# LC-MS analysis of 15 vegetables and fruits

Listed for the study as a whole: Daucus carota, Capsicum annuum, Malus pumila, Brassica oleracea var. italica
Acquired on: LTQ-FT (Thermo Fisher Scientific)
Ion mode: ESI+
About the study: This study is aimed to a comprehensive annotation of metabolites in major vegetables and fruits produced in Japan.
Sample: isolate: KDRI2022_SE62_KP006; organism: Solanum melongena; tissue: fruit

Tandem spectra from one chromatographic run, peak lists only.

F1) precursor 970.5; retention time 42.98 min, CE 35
(953.4 | 713)
(954.5 | 999)

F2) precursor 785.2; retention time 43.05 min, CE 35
(271.0 | 76)
(299.1 | 24)
(303.1 | 148)
(465.1 | 246)
(492.9 | 56)
(536.3 | 22)
(622.5 | 27)
(623.2 | 31)
(752.3 | 55)
(753.2 | 59)
(756.9 | 999)
(766.3 | 72)
(767.5 | 28)
(769.5 | 27)
(770.8 | 50)
(772.7 | 79)
(776.1 | 23)

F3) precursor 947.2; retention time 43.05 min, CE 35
(418.2 | 86)
(419.0 | 77)
(460.0 | 90)
(492.1 | 123)
(570.3 | 48)
(622.4 | 108)
(785.2 | 46)
(806.5 | 91)
(837.8 | 90)
(841.5 | 76)
(851.8 | 71)
(872.1 | 300)
(873.2 | 215)
(902.5 | 69)
(914.1 | 999)
(915.2 | 929)
(928.8 | 48)
(930.5 | 75)

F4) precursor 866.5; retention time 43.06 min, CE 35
(394.4 | 42)
(412.4 | 196)
(413.3 | 46)
(720.5 | 999)
(721.5 | 401)
(848.6 | 24)
(866.4 | 166)

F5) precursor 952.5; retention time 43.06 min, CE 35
(281.3 | 20)
(394.3 | 440)
(412.4 | 999)
(574.5 | 99)
(720.4 | 473)
(748.5 | 32)
(762.5 | 168)
(866.5 | 47)
(908.5 | 805)

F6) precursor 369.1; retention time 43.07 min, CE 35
(145.0 | 29)
(163.0 | 21)
(177.0 | 999)
(207.0 | 47)
(327.1 | 38)
(351.2 | 64)
(361.1 | 20)

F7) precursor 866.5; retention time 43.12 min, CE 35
(394.3 | 39)
(412.4 | 194)
(413.5 | 53)
(574.4 | 21)
(720.5 | 999)
(721.6 | 340)
(866.5 | 142)

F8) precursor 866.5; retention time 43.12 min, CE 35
(394.3 | 39)
(412.4 | 216)
(413.4 | 75)
(720.5 | 999)
(721.5 | 549)
(722.6 | 126)
(866.5 | 752)

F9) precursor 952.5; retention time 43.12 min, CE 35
(394.4 | 410)
(412.3 | 999)
(574.5 | 95)
(720.5 | 474)
(748.4 | 26)
(762.5 | 163)
(848.6 | 33)
(866.6 | 31)
(908.5 | 757)

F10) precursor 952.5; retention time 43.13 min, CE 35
(394.4 | 369)
(395.4 | 88)
(412.4 | 999)
(413.4 | 232)
(574.5 | 78)
(575.4 | 30)
(720.4 | 359)
(721.5 | 170)
(762.5 | 156)
(763.4 | 51)
(848.5 | 21)
(866.6 | 26)
(908.5 | 482)
(909.5 | 285)

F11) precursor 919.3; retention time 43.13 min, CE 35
(303.1 | 793)
(447.2 | 27)
(465.1 | 233)
(756.6 | 170)
(757.2 | 999)
(900.9 | 24)

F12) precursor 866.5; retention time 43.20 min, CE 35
(394.4 | 28)
(412.3 | 197)
(413.4 | 41)
(720.5 | 999)
(721.5 | 389)
(866.5 | 138)

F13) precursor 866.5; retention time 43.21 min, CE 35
(394.4 | 46)
(412.3 | 260)
(413.4 | 77)
(720.5 | 999)
(721.5 | 605)
(722.5 | 144)
(848.4 | 21)
(866.5 | 869)

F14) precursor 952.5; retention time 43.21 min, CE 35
(394.4 | 432)
(412.3 | 999)
(574.5 | 79)
(720.4 | 487)
(748.6 | 34)
(762.5 | 157)
(848.5 | 31)
(866.4 | 35)
(908.5 | 774)

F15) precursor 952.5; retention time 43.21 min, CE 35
(394.3 | 371)
(395.4 | 89)
(412.4 | 999)
(413.4 | 259)
(574.4 | 73)
(575.5 | 34)
(720.5 | 373)
(721.5 | 170)
(749.5 | 21)
(762.5 | 149)
(763.5 | 54)
(848.6 | 26)
(866.5 | 20)
(908.5 | 494)
(909.5 | 322)

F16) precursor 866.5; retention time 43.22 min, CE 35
(394.5 | 20)
(395.5 | 36)
(412.3 | 119)
(413.4 | 159)
(414.3 | 34)
(720.6 | 232)
(721.5 | 999)
(722.5 | 388)
(723.6 | 85)
(849.5 | 22)
(850.5 | 25)

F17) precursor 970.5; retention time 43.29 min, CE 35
(808.5 | 22)
(924.4 | 34)
(926.7 | 85)
(929.5 | 24)
(940.3 | 41)
(942.3 | 21)
(951.8 | 64)
(952.5 | 999)

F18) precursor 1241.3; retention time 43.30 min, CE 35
(415.2 | 29)
(579.2 | 66)
(607.2 | 30)
(625.1 | 973)
(769.2 | 30)
(787.0 | 447)
(917.2 | 35)
(949.2 | 21)
(1079.1 | 999)

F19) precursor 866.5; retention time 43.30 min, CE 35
(394.4 | 39)
(412.4 | 236)
(413.4 | 85)
(574.6 | 23)
(720.5 | 999)
(721.5 | 526)
(722.5 | 140)
(849.3 | 20)
(866.5 | 768)

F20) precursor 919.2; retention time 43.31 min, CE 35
(303.0 | 633)
(465.0 | 225)
(757.0 | 999)

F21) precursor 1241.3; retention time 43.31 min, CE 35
(415.1 | 22)
(579.1 | 65)
(625.2 | 957)
(626.2 | 89)
(769.2 | 29)
(787.1 | 470)
(788.1 | 46)
(917.1 | 36)
(1079.1 | 999)
(1080.1 | 113)

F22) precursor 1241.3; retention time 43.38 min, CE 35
(415.1 | 26)
(579.2 | 80)
(625.2 | 999)
(769.2 | 26)
(787.1 | 489)
(917.1 | 29)
(949.1 | 32)
(1079.1 | 960)

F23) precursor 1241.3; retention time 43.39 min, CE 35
(415.2 | 25)
(579.2 | 55)
(625.2 | 911)
(626.2 | 46)
(769.2 | 21)
(787.1 | 459)
(788.1 | 35)
(917.0 | 27)
(949.1 | 22)
(1079.0 | 999)
(1080.1 | 76)

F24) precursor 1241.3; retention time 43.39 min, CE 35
(579.1 | 36)
(580.2 | 37)
(625.2 | 480)
(626.2 | 511)
(627.3 | 30)
(770.2 | 21)
(787.1 | 190)
(788.1 | 306)
(918.1 | 23)
(1079.2 | 162)
(1080.1 | 999)
(1081.2 | 58)

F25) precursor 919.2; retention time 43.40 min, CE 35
(303.1 | 705)
(465.0 | 227)
(756.6 | 124)
(757.2 | 999)

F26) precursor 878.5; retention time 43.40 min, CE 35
(392.3 | 23)
(406.3 | 31)
(424.3 | 226)
(425.3 | 54)
(586.4 | 27)
(732.4 | 999)
(733.5 | 408)
(878.5 | 227)

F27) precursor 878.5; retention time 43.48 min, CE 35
(406.3 | 37)
(424.4 | 237)
(425.4 | 52)
(586.4 | 24)
(732.5 | 999)
(733.4 | 386)
(878.5 | 206)

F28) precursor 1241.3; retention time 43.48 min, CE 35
(415.2 | 22)
(433.2 | 21)
(579.1 | 70)
(625.2 | 999)
(769.2 | 32)
(787.1 | 485)
(917.1 | 48)
(949.0 | 31)
(1079.1 | 973)

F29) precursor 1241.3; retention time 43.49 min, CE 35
(415.1 | 21)
(433.1 | 21)
(579.2 | 64)
(625.1 | 865)
(626.1 | 58)
(787.0 | 483)
(788.1 | 26)
(917.1 | 34)
(949.3 | 23)
(1079.0 | 999)
(1080.2 | 68)

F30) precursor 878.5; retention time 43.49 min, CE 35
(392.3 | 27)
(406.3 | 35)
(424.3 | 271)
(425.3 | 109)
(732.5 | 999)
(733.5 | 691)
(734.6 | 203)
(878.5 | 916)

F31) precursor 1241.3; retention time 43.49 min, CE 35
(579.2 | 39)
(580.2 | 42)
(625.2 | 523)
(626.1 | 567)
(627.1 | 31)
(787.1 | 189)
(788.1 | 373)
(918.1 | 33)
(950.2 | 23)
(1079.2 | 200)
(1080.1 | 999)
(1081.1 | 58)

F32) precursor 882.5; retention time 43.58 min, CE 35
(376.4 | 26)
(394.3 | 183)
(395.3 | 42)
(412.3 | 467)
(413.5 | 84)
(574.5 | 40)
(702.5 | 34)
(718.4 | 22)
(720.5 | 939)
(721.5 | 294)
(734.4 | 30)
(735.6 | 125)
(736.5 | 791)
(737.5 | 335)
(864.5 | 999)
(865.5 | 437)
(882.5 | 115)

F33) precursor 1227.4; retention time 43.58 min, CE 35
(1151.1 | 999)
(1183.1 | 704)
(1195.0 | 99)

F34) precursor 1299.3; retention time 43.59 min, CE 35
(431.1 | 49)
(637.1 | 36)
(655.1 | 93)
(683.1 | 999)
(827.2 | 45)
(845.0 | 219)
(974.9 | 34)
(1007.0 | 29)
(1136.9 | 574)
(1280.1 | 51)
(1281.2 | 23)

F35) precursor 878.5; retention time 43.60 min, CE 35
(406.4 | 35)
(424.4 | 235)
(425.4 | 48)
(586.4 | 27)
(732.4 | 999)
(733.5 | 428)
(878.5 | 230)

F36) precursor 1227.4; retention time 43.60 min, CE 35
(1151.2 | 999)
(1152.1 | 21)
(1183.1 | 742)
(1184.1 | 23)
(1195.0 | 105)

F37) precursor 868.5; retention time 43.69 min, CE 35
(850.5 | 999)
(851.5 | 112)

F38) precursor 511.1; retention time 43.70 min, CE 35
(319.1 | 999)
(337.1 | 128)
(415.2 | 21)
(492.3 | 20)
(493.3 | 27)
(502.5 | 26)

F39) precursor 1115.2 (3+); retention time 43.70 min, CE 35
(791.2 | 194)
(822.9 | 175)
(937.4 | 212)
(1008.0 | 364)
(1037.0 | 999)
(1041.1 | 284)
(1070.6 | 543)
(1076.8 | 156)
(1083.4 | 241)
(1092.9 | 362)
(1100.1 | 286)
(1102.0 | 328)
(1192.6 | 305)
(1250.4 | 228)
(1280.5 | 306)
(1382.8 | 196)
(1558.1 | 243)
(1703.6 | 155)

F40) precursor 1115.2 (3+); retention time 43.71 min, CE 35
(807.2 | 111)
(827.3 | 259)
(1036.0 | 240)
(1044.2 | 208)
(1049.1 | 175)
(1067.7 | 125)
(1070.9 | 192)
(1077.0 | 999)
(1091.4 | 157)
(1097.3 | 156)
(1098.2 | 130)
(1102.3 | 255)
(1192.6 | 414)
(1249.6 | 160)
(1250.4 | 256)
(1258.8 | 130)
(1614.4 | 295)
(1615.1 | 133)

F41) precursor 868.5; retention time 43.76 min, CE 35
(850.5 | 999)
(851.5 | 540)
(852.5 | 28)

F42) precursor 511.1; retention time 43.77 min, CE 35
(319.0 | 999)
(337.1 | 80)
(414.9 | 24)
(493.1 | 33)

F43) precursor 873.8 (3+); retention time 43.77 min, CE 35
(413.2 | 278)
(597.1 | 103)
(712.4 | 103)
(740.4 | 171)
(827.1 | 166)
(835.0 | 103)
(845.1 | 136)
(855.6 | 298)
(888.8 | 107)
(1011.6 | 102)
(1047.2 | 418)
(1086.2 | 208)
(1095.1 | 336)
(1103.7 | 999)
(1104.4 | 472)
(1362.5 | 131)
(1463.5 | 101)
(1497.6 | 123)

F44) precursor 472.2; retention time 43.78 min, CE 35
(161.9 | 34)
(165.1 | 65)
(179.0 | 74)
(222.1 | 64)
(223.1 | 24)
(239.9 | 48)
(250.1 | 37)
(299.2 | 195)
(308.1 | 46)
(310.2 | 39)
(325.1 | 26)
(343.1 | 999)
(379.1 | 30)
(397.2 | 26)
(428.1 | 190)
(454.2 | 100)
(455.3 | 20)

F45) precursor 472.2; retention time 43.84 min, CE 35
(162.0 | 30)
(165.0 | 63)
(179.0 | 94)
(222.1 | 91)
(240.0 | 41)
(250.1 | 33)
(293.3 | 24)
(299.2 | 239)
(308.1 | 57)
(310.2 | 42)
(325.0 | 34)
(326.0 | 28)
(343.1 | 999)
(379.2 | 32)
(397.3 | 36)
(428.2 | 258)
(454.3 | 104)
(455.3 | 33)

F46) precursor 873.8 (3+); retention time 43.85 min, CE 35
(526.4 | 130)
(647.3 | 181)
(749.3 | 145)
(762.1 | 90)
(827.0 | 238)
(840.2 | 118)
(845.0 | 178)
(855.7 | 98)
(1012.1 | 109)
(1047.3 | 251)
(1070.7 | 106)
(1085.8 | 190)
(1094.7 | 125)
(1103.9 | 999)
(1104.7 | 110)
(1122.4 | 145)
(1187.7 | 116)
(1531.6 | 90)

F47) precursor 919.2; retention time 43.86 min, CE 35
(302.4 | 34)
(303.1 | 661)
(464.5 | 33)
(465.2 | 250)
(756.5 | 83)
(757.1 | 999)

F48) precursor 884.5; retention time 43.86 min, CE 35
(412.4 | 21)
(430.5 | 30)
(738.6 | 26)
(848.5 | 305)
(849.6 | 67)
(866.5 | 999)
(867.5 | 182)

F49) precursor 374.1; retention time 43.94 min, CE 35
(127.0 | 358)
(145.0 | 40)
(171.1 | 78)
(188.9 | 59)
(194.8 | 147)
(199.1 | 120)
(216.9 | 249)
(230.8 | 208)
(235.0 | 111)
(248.2 | 120)
(249.0 | 124)
(266.0 | 92)
(303.1 | 135)
(320.4 | 178)
(321.1 | 431)
(338.5 | 287)
(339.1 | 999)
(356.2 | 41)

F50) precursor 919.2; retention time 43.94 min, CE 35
(303.0 | 686)
(465.2 | 221)
(757.1 | 999)

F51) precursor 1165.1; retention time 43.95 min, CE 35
(502.8 | 483)
(710.5 | 818)
(797.1 | 480)
(901.4 | 717)
(928.5 | 479)
(971.2 | 715)
(1001.5 | 993)
(1002.2 | 434)
(1006.1 | 435)
(1047.4 | 779)
(1050.4 | 444)
(1067.3 | 999)
(1116.5 | 761)
(1117.2 | 718)
(1136.5 | 534)
(1137.2 | 597)
(1146.3 | 640)
(1147.2 | 513)

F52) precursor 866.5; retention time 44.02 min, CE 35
(394.4 | 72)
(412.4 | 149)
(413.3 | 42)
(702.4 | 22)
(703.4 | 21)
(720.5 | 999)
(721.5 | 388)
(848.5 | 774)
(849.6 | 389)
(866.5 | 36)

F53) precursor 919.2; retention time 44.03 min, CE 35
(303.0 | 668)
(465.0 | 225)
(757.0 | 999)

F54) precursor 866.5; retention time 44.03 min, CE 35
(376.4 | 23)
(394.4 | 76)
(395.3 | 25)
(412.4 | 216)
(413.4 | 81)
(702.6 | 41)
(720.5 | 999)
(721.5 | 502)
(722.6 | 107)
(848.5 | 881)
(849.5 | 481)
(850.6 | 147)
(866.5 | 478)

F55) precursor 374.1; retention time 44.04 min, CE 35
(127.0 | 231)
(157.0 | 29)
(171.0 | 49)
(175.0 | 33)
(189.0 | 62)
(194.8 | 91)
(199.1 | 105)
(216.9 | 151)
(230.3 | 43)
(230.9 | 144)
(234.9 | 92)
(248.1 | 94)
(249.0 | 124)
(266.0 | 66)
(303.1 | 112)
(320.1 | 40)
(320.9 | 448)
(338.8 | 999)

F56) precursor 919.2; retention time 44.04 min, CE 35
(303.1 | 711)
(304.0 | 291)
(465.0 | 252)
(466.1 | 105)
(627.1 | 23)
(757.1 | 757)
(758.2 | 999)
(901.6 | 35)
(902.4 | 62)

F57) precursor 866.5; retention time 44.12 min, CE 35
(394.3 | 56)
(395.4 | 23)
(412.4 | 194)
(413.4 | 50)
(702.5 | 36)
(703.3 | 26)
(720.5 | 999)
(721.5 | 351)
(848.5 | 766)
(849.5 | 361)
(866.4 | 37)

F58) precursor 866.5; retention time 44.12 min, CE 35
(394.3 | 96)
(395.5 | 26)
(412.4 | 230)
(413.3 | 62)
(702.6 | 44)
(703.4 | 33)
(720.5 | 999)
(721.5 | 492)
(722.6 | 118)
(848.5 | 873)
(849.5 | 520)
(850.6 | 141)
(866.5 | 465)

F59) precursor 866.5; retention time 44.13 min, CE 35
(394.3 | 32)
(395.4 | 51)
(412.4 | 112)
(413.4 | 165)
(414.5 | 31)
(703.5 | 55)
(720.7 | 228)
(721.5 | 937)
(722.5 | 394)
(723.6 | 70)
(849.5 | 999)
(850.6 | 480)
(851.7 | 83)

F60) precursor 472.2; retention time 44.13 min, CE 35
(179.0 | 30)
(222.0 | 63)
(250.1 | 40)
(299.1 | 622)
(310.1 | 26)
(325.1 | 48)
(343.1 | 490)
(379.1 | 102)
(397.2 | 60)
(428.1 | 999)
(454.1 | 347)

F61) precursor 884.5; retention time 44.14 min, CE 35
(866.5 | 999)
(867.5 | 105)

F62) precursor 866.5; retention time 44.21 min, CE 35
(394.4 | 66)
(412.4 | 202)
(413.4 | 60)
(574.5 | 25)
(702.4 | 53)
(703.4 | 21)
(720.5 | 999)
(721.5 | 345)
(848.5 | 841)
(849.6 | 335)
(866.5 | 41)

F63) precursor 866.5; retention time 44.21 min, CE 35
(376.3 | 20)
(394.3 | 62)
(395.4 | 25)
(412.3 | 191)
(413.4 | 64)
(702.6 | 31)
(703.6 | 24)
(720.5 | 999)
(721.4 | 489)
(722.5 | 132)
(848.5 | 782)
(849.6 | 450)
(850.6 | 128)
(866.5 | 428)

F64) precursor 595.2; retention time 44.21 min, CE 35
(287.0 | 999)
(432.7 | 24)
(449.0 | 279)
(576.4 | 84)
(577.3 | 47)

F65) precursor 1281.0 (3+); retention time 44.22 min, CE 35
(1181.0 | 293)
(1186.7 | 799)
(1225.0 | 461)
(1225.8 | 555)
(1231.1 | 591)
(1236.7 | 386)
(1253.3 | 288)
(1254.1 | 345)
(1259.2 | 811)
(1260.2 | 303)
(1262.4 | 999)
(1263.2 | 489)
(1265.4 | 245)
(1497.6 | 330)
(1502.2 | 290)
(1510.8 | 417)
(1614.5 | 736)
(1722.3 | 241)

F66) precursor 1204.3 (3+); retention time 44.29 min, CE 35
(702.8 | 76)
(750.1 | 82)
(827.1 | 87)
(990.8 | 137)
(1114.9 | 169)
(1123.8 | 76)
(1186.5 | 182)
(1311.7 | 190)
(1354.8 | 163)
(1384.0 | 556)
(1404.7 | 167)
(1434.2 | 180)
(1449.0 | 108)
(1477.6 | 88)
(1500.8 | 75)
(1571.4 | 101)
(1614.8 | 999)
(1698.8 | 147)

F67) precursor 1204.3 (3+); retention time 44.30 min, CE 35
(629.1 | 393)
(731.1 | 699)
(750.5 | 305)
(802.2 | 480)
(838.0 | 253)
(841.3 | 519)
(845.3 | 654)
(858.3 | 299)
(883.9 | 535)
(994.6 | 250)
(1052.0 | 436)
(1162.5 | 620)
(1186.4 | 699)
(1187.6 | 882)
(1383.7 | 795)
(1448.5 | 694)
(1564.9 | 329)
(1614.7 | 999)

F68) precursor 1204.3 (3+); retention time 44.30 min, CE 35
(702.9 | 49)
(827.1 | 76)
(845.0 | 45)
(1022.5 | 39)
(1023.6 | 48)
(1057.6 | 40)
(1103.8 | 84)
(1104.6 | 73)
(1351.3 | 42)
(1384.0 | 318)
(1404.5 | 57)
(1405.5 | 49)
(1434.2 | 39)
(1606.2 | 70)
(1614.4 | 232)
(1615.1 | 999)
(1615.8 | 54)
(1699.1 | 170)

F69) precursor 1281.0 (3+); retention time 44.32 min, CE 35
(817.1 | 212)
(1186.7 | 672)
(1218.0 | 218)
(1222.2 | 305)
(1225.5 | 297)
(1231.2 | 672)
(1236.7 | 265)
(1242.1 | 251)
(1253.3 | 229)
(1259.0 | 302)
(1259.8 | 385)
(1262.7 | 920)
(1497.5 | 600)
(1511.0 | 354)
(1614.8 | 999)
(1688.1 | 203)
(1722.4 | 233)
(1759.7 | 194)

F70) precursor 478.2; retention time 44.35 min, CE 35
(313.1 | 28)
(331.1 | 999)
(349.1 | 246)
(403.1 | 86)

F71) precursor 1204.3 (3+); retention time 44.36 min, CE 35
(523.4 | 167)
(611.0 | 152)
(810.1 | 237)
(842.1 | 277)
(845.2 | 170)
(849.9 | 165)
(897.2 | 150)
(912.3 | 188)
(945.6 | 165)
(1012.5 | 161)
(1031.2 | 138)
(1186.1 | 156)
(1286.0 | 255)
(1322.2 | 678)
(1383.6 | 200)
(1605.9 | 299)
(1614.5 | 999)
(1651.5 | 300)

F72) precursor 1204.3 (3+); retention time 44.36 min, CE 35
(657.3 | 50)
(827.2 | 84)
(845.0 | 51)
(862.5 | 125)
(923.4 | 79)
(954.4 | 80)
(1077.4 | 89)
(1104.1 | 68)
(1114.8 | 50)
(1131.0 | 72)
(1186.2 | 91)
(1264.0 | 147)
(1362.5 | 50)
(1383.7 | 230)
(1404.7 | 275)
(1600.5 | 89)
(1614.6 | 999)
(1957.6 | 63)

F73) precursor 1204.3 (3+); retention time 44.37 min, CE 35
(383.2 | 37)
(703.0 | 34)
(827.1 | 32)
(1022.5 | 39)
(1104.0 | 79)
(1156.5 | 25)
(1183.0 | 25)
(1375.1 | 27)
(1384.0 | 276)
(1404.5 | 82)
(1405.8 | 60)
(1492.0 | 26)
(1501.1 | 24)
(1606.0 | 85)
(1614.9 | 999)
(1616.2 | 30)
(1699.1 | 204)
(1699.9 | 28)

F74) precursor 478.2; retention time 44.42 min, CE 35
(313.1 | 27)
(331.1 | 999)
(349.1 | 225)
(403.2 | 80)
